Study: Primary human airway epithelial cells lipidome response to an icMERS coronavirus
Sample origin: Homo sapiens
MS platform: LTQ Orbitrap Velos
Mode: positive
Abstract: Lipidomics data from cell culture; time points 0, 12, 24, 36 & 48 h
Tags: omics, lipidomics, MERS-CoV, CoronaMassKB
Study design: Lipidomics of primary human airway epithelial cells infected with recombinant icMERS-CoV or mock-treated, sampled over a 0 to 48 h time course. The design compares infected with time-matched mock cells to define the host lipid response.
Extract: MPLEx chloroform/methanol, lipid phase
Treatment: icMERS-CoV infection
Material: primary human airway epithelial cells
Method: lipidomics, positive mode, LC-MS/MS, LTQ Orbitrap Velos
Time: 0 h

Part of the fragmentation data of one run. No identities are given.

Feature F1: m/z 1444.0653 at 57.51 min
337.3101,68; 390.2959,260; 577.6017,999; 603.6464,453; 700.6168,145; 718.5942,517; 725.6466,82; 726.6371,659; 744.6466,182; 966.8765,179

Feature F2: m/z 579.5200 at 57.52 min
239.2483,405; 240.2785,386; 247.2581,200; 248.2780,175; 265.2656,904; 266.2871,999; 267.3025,133; 321.3315,196; 322.3219,206; 504.6085,272

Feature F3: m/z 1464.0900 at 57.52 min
577.5492,511; 578.6549,746; 603.7448,638; 604.6140,999; 605.5873,497; 718.5728,345; 719.6869,335; 744.6203,395; 745.6237,565; 746.7065,480

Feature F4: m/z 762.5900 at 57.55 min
184.0673,999; 185.0336,304; 186.0364,109

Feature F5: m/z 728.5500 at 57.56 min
337.3349,137; 338.3407,220; 339.3258,146; 389.3446,82; 390.3773,683; 391.3413,999; 392.3372,576; 709.6055,75; 710.6594,276

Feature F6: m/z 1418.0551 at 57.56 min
364.3109,129; 390.4106,45; 577.6122,999; 603.6527,79; 700.6927,390; 718.0289,62; 718.6440,509; 744.6356,70; 940.9607,92; 966.9059,69

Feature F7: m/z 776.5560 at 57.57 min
184.0278,76; 387.3173,400; 390.2936,999; 390.9019,45; 758.6694,179

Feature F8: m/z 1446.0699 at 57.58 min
577.5598,783; 578.6421,999; 579.5747,534; 603.5829,399; 604.6039,606; 718.5906,561; 719.5984,525; 726.6063,426; 727.6108,815; 728.7396,520

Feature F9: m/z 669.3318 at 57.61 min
277.2942,130; 295.3459,999; 340.0521,310; 650.7209,130; 652.2160,908

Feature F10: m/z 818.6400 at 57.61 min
184.1026,495; 504.5154,70; 631.6718,123; 632.8334,110; 633.7072,999; 635.7072,137; 677.7676,193; 720.8026,63; 759.5986,716; 800.7983,681

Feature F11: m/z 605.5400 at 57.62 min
247.2298,215; 248.2142,164; 265.2438,999; 266.2311,834; 267.2338,237; 321.2841,314; 322.3002,360; 323.2798,105; 530.5557,293; 531.5737,194

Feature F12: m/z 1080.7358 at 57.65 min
576.5984,420; 594.6901,81; 738.7231,55; 900.7716,104; 918.7953,91; 1062.9288,999

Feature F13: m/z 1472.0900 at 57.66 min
390.3503,250; 603.7438,785; 604.6260,999; 605.7128,537; 726.6247,264; 727.6820,543; 728.7406,223; 744.7191,449; 745.6785,553; 746.7578,361

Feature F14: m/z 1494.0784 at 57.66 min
603.6325,415; 604.6737,500; 734.6861,999; 735.7094,317; 744.6292,354; 745.6542,224; 750.6910,409; 751.6315,450; 760.7075,989; 761.8226,497

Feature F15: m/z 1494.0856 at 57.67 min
390.2794,225; 603.5918,999; 627.6630,310; 733.6744,219; 734.6452,725; 744.6044,620; 750.5874,871; 760.6260,960; 761.6218,239; 768.7397,312

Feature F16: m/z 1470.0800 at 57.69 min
337.2708,42; 390.2863,183; 585.7098,48; 603.6257,999; 726.5742,469; 744.5450,631; 992.9037,144

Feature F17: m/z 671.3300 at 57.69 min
277.3121,67; 295.2839,633; 296.3564,197; 340.0461,67; 341.0855,106; 342.0327,177; 652.3636,41; 653.6716,205; 654.4567,999

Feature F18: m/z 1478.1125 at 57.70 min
627.7477,271; 692.6797,200; 693.7133,196; 718.8074,195; 719.7676,400; 720.7797,554; 734.7886,207; 760.6127,749; 761.7538,999; 762.7306,530

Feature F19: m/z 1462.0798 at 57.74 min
577.5646,690; 603.6133,999; 718.5587,402; 743.5780,53; 744.6638,646

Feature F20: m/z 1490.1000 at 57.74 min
603.6099,731; 604.6459,999; 605.6699,602; 743.8657,62; 744.6718,429; 745.6396,675; 746.6278,357

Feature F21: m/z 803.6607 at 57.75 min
184.0347,999; 744.7131,102; 745.6880,119; 785.7429,192

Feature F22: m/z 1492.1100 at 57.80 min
603.6510,365; 604.6564,859; 605.6333,999; 606.6375,594; 732.6787,200; 744.6208,192; 745.6779,545; 746.6512,687; 747.6633,491; 760.7112,231

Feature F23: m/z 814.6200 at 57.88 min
184.0713,999; 185.1113,277; 186.1057,87; 629.6598,137

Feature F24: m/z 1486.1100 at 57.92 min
577.6140,399; 601.6241,999; 603.6308,895; 627.6987,662; 718.6259,270; 742.6757,692; 744.6276,504; 760.7247,237; 767.6882,165; 768.7471,667

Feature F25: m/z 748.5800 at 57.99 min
184.0947,999; 185.0820,41; 605.6704,111; 606.6517,60; 607.6376,303; 705.5901,227

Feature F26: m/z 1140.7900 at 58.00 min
538.5571,999; 554.4669,722; 653.6813,948; 654.6910,895; 816.8121,434; 835.4514,272; 978.9635,656; 1023.6217,241; 1082.0206,503; 1123.0972,796

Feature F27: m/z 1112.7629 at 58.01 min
356.2119,201; 441.4562,193; 480.2379,239; 626.7546,999; 772.7673,209; 788.9366,288; 814.9053,177; 836.7643,187; 1076.6390,190; 1094.9535,708

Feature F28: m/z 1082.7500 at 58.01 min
479.5235,49; 480.3658,69; 576.6826,59; 577.6736,231; 578.7372,214; 920.9154,70; 1024.8083,56; 1063.9673,67; 1064.8951,999; 1065.8589,51

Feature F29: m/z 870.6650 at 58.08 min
95.0851,52; 184.0728,864; 196.1117,80; 273.0894,58; 280.2466,50; 294.0882,758; 307.2620,776; 309.2779,999; 604.5094,90; 731.9176,50

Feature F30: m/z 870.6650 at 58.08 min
184.0617,162; 294.0208,598; 307.2454,919; 309.3136,992; 508.4258,115; 611.7665,162; 685.6190,999; 810.6315,118; 812.7705,891; 852.7472,246
